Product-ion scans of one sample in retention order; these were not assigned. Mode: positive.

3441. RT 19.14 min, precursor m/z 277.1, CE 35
over 50%: 260.0
5 to 20%: 162.9 261.0
up to 5%: 140.0 145.0

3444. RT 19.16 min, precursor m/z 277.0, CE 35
over 50%: 260.0
5 to 20%: 162.9 261.1
up to 5%: 145.0

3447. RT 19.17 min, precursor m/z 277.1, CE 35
over 50%: 260.0
5 to 20%: 163.0 261.1
up to 5%: 140.1 180.0

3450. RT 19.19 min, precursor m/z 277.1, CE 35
over 50%: 260.0
5 to 20%: 162.9 261.0
up to 5%: 145.1 180.1

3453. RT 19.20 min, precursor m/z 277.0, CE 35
over 50%: 260.0
5 to 20%: 162.9 261.1
up to 5%: 140.1 144.9

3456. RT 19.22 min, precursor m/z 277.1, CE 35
over 50%: 260.0
5 to 20%: 162.9 261.0
up to 5%: 145.0

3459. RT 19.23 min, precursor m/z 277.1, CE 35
over 50%: 260.0
5 to 20%: 162.9 261.0
up to 5%: 180.1

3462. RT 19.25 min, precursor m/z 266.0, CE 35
over 50%: 249.0

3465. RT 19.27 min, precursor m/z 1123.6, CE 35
over 50%: 1065.7 1066.6
20 to 50%: 1105.6
5 to 20%: 994.6 1067.6 1106.7
up to 5%: 863.5 995.6 1037.6 1038.8 1095.6 1107.8

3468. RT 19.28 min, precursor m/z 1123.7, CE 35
over 50%: 1065.6 1066.7
20 to 50%: 1067.7 1105.6
5 to 20%: 994.6 995.5 1106.6 1107.7
up to 5%: 863.4 898.5 1037.7 1095.6

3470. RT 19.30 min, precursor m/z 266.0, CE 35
over 50%: 249.0

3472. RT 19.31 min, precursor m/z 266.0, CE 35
over 50%: 249.0
5 to 20%: 248.4

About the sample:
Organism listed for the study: Lotus japonicus
Mass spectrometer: LTQ-FT (Thermo Fisher Scientific)
This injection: organism: Lotus japonicus; ecotype: MG-20; tissue: leaf
Project: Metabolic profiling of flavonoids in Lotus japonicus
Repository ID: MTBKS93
